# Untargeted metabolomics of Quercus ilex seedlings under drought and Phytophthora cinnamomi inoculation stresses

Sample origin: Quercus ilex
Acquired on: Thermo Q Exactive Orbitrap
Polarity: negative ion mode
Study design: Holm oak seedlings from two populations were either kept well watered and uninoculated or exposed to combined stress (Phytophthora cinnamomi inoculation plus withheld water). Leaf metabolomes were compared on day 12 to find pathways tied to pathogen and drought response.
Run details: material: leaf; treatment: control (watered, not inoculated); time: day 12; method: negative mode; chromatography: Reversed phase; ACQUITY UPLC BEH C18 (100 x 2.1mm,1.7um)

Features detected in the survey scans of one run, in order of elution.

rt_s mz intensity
387 401.0485 9.2e5
387 295.0584 7.6e5
387 281.0340 6.8e5
387 371.1342 5.3e5
387 339.0221 4.9e5
387 190.0144 4.8e5
388 495.1870 3.2e6
388 433.2081 2.6e6
388 525.2179 2.1e6
388 437.1662 1.4e6
388 485.3343 1.4e6
388 501.1959 1.3e6
388 775.2816 9.9e5
388 553.3215 7.0e5
388 498.1690 6.4e5
388 209.0792 5.9e5
389 447.0929 3.9e6
389 551.2704 2.2e6
389 145.0868 1.1e6
389 315.0144 7.3e5
389 539.1774 7.1e5
389 505.2285 6.5e5
389 357.1551 6.1e5
389 367.1523 5.9e5
389 527.1535 5.1e5
389 585.2174 5.0e5
389 547.2389 3.0e6
389 791.2768 1.9e6
389 813.2966 1.8e6
389 745.2709 1.8e6
389 517.1910 1.7e6
389 505.1715 1.0e6
389 513.1959 5.0e5
390 354.2394 1.9e6
390 607.2214 1.3e6
390 443.1554 1.2e6
390 513.2547 5.5e5
391 795.4324 4.3e6
391 80.5034 3.1e6
391 565.2106 2.1e6
